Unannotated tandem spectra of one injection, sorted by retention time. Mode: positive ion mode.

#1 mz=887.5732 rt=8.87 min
intense:
887.5717
faint:
593.2756; 827.5414; 575.2687; 592.2662; 591.2606; 885.5582; 828.5566; 533.2582; 594.2803; 515.2423; 855.5344; 534.2527; 609.2706; 870.5611; 869.5675; 459.2154; 885.6876

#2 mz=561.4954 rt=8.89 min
intense:
561.4953
moderate:
559.5150
faint:
267.2542; 296.3207; 559.3248; 310.2990; 558.4878; 558.5224; 559.3688; 548.5869; 265.2353; 95.0551; 486.4302; 81.0380; 308.3177; 300.3120; 266.2402; 519.4561

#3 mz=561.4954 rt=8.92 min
intense:
561.4940
moderate:
559.5135; 296.3187
faint:
310.3011; 267.2542; 559.4665; 548.5803; 265.2411; 559.3824; 208.1903; 558.5166; 559.4307; 559.3206; 559.2841; 559.5958; 282.2639; 307.1434; 503.3325

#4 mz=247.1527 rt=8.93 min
intense:
124.0616; 148.0647
moderate:
165.0935; 107.0326; 125.0643

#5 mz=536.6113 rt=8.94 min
intense:
536.6111
faint:
284.3184; 282.3045; 296.3196; 534.5967; 533.4632; 267.2565; 285.3229; 520.5807; 268.2865; 311.2860; 534.4664; 256.2477; 282.2675; 239.2233

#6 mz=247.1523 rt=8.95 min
intense:
124.0614; 148.0647
moderate:
165.0920; 125.0647
faint:
83.0306; 107.0314

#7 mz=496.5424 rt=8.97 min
intense:
496.5426; 494.5629; 268.2868
moderate:
240.2543; 296.3197; 478.5326; 269.2896
faint:
297.3242; 241.2579; 272.2820; 479.5350

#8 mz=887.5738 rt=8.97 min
intense:
887.5729
faint:
575.2655; 827.5569; 593.2740; 828.5577; 592.2672; 594.2786; 576.2653; 515.2438; 533.2560; 885.5493; 855.5391; 829.5473

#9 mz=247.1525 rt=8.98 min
intense:
124.0614; 148.0648
moderate:
165.0919; 125.0640
faint:
107.0310; 189.0927

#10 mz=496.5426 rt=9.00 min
intense:
496.5428; 494.5630; 268.2872; 240.2541
moderate:
296.3194; 478.5309; 269.2901; 297.3241
faint:
479.5342; 272.2815; 241.2570

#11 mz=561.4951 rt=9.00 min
intense:
561.4954
moderate:
559.5170; 296.3208
faint:
310.3006; 267.2548; 558.5103; 559.3859; 548.5792; 265.2381; 308.2787; 486.4242; 559.3352; 546.5787; 296.2798; 300.3141; 307.1373; 407.1943; 282.3046

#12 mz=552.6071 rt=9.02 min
intense:
552.6063; 296.3203
moderate:
297.3237; 534.5959; 300.3154
faint:
535.5999; 550.5908; 282.3038

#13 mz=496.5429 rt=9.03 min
intense:
496.5420; 494.5632; 268.2872; 240.2545; 296.3201
moderate:
478.5302; 269.2907; 297.3226
faint:
241.2567; 479.5351; 272.2826; 300.3154; 244.2494

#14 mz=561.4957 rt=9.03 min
intense:
561.4957
moderate:
559.5103
faint:
267.2554; 296.3177; 310.3000; 548.5739; 558.5289; 559.3322; 265.2443; 558.4885; 546.5704; 308.3277; 308.2801; 518.4850; 123.0906; 300.3147; 486.4180; 307.1435

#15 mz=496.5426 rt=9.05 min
intense:
496.5418; 494.5626; 268.2872; 240.2543; 296.3199
moderate:
478.5321; 269.2899; 297.3225
faint:
241.2571; 479.5352; 272.2814; 300.3163; 244.2486; 254.2718

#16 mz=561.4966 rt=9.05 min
intense:
561.4954
moderate:
559.5146; 267.2550
faint:
296.3194; 310.3013; 548.5720; 558.5203; 265.2396; 559.3254; 486.4221; 308.2853; 268.2863; 559.2830; 518.4791; 559.3902; 219.1632; 559.4333; 333.1947

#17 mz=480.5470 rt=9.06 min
intense:
480.5461
moderate:
226.2385
faint:
296.3204; 352.3846; 254.2704; 268.2875; 464.5210; 170.1707; 478.5296; 123.0913; 256.2836; 478.4342; 240.2524; 282.3008; 478.4617; 123.0160; 228.2537; 285.3252

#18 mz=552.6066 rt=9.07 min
intense:
552.6064; 296.3202
moderate:
297.3238; 534.5952; 300.3154
faint:
535.5992; 550.5924; 282.3037

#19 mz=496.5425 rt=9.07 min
intense:
496.5421; 494.5627; 268.2871; 296.3202
moderate:
240.2537; 478.5316; 269.2896
faint:
297.3237; 479.5344; 241.2569; 272.2831; 300.3145

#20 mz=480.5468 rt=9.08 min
intense:
480.5466
moderate:
296.3206; 268.2879
faint:
226.2375; 254.2731; 478.5288; 464.5228; 256.2866; 352.3836; 478.4410; 297.3227; 478.2924; 123.0904; 170.1695; 228.2485; 228.2139; 465.5154; 237.0948

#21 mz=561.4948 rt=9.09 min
intense:
561.4950
moderate:
267.2544; 296.3211; 559.5156; 310.2993
faint:
548.5787; 558.5226; 265.2394; 123.0901; 559.3297; 546.5877; 300.3145; 109.0745; 559.1282; 486.4260; 559.2786; 195.0824; 293.1154

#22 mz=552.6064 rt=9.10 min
intense:
552.6060; 296.3199
moderate:
297.3233; 534.5954; 300.3148
faint:
535.5986; 550.5909; 282.3032

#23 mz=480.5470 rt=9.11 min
intense:
480.5460
moderate:
296.3212; 226.2352
faint:
254.2688; 170.1703; 464.5119; 268.2881; 478.5271; 352.3869; 123.0918; 228.2517; 256.2856; 478.4417; 282.3024; 300.3195; 217.0745; 353.3932; 237.0964

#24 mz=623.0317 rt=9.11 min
intense:
623.0309; 540.0039; 477.9855; 558.0164; 393.9637; 475.9876
moderate:
455.9825; 415.9653; 541.0078; 331.9429; 413.9708; 296.3174; 351.9501; 620.6318; 287.9303; 352.3860; 478.9866; 310.3014

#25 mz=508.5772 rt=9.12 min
intense:
508.5772
faint:
256.2495; 296.3200; 256.2860; 254.2695; 284.2835; 284.3188; 283.2497; 268.2855; 492.5519; 282.3030; 506.5638; 257.2542; 71.0522

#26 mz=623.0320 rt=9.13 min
intense:
623.0320; 540.0028; 558.0147; 477.9849; 455.9824
moderate:
393.9638; 475.9885; 541.0047; 415.9669; 413.9703; 296.3204; 331.9431; 289.9322; 352.3855; 604.6415; 620.6345; 366.3663
faint:
340.3469

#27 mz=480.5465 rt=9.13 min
intense:
480.5472
faint:
296.3208; 464.5137; 226.2379; 268.2852; 352.3853; 254.2678; 256.2868; 227.2390; 170.1701; 478.5340; 297.3261; 228.2556; 353.3908; 465.5202; 324.3484; 193.0661; 255.2752

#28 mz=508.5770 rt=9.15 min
intense:
508.5773
moderate:
256.2494
faint:
284.3179; 296.3203; 254.2693; 256.2867; 284.2843; 492.5466; 283.2515; 282.3052; 268.2876; 506.5621; 300.3157; 255.2760; 284.2491; 71.0540

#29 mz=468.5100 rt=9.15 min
intense:
468.5101; 466.5299; 212.2201; 296.3198
moderate:
240.2534; 450.4989; 268.2873; 297.3220; 213.2233
faint:
451.5052; 269.2895; 241.2567; 300.3138; 156.1533; 352.3861; 184.1859; 216.2147; 244.2492

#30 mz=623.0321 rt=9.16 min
intense:
623.0323; 540.0043; 477.9844; 558.0145; 475.9907; 393.9643
moderate:
455.9807; 413.9698; 415.9658; 541.0048; 331.9453; 351.9518; 289.9317; 457.9770; 604.6398; 296.3178
faint:
291.9245; 478.9812

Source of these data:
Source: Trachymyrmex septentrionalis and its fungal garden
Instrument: impact HD
Extract: dichloromethane:methanol 2:1
Material: fungus garden
Latitude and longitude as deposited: 34.93 N, 79.36 W
Dataset: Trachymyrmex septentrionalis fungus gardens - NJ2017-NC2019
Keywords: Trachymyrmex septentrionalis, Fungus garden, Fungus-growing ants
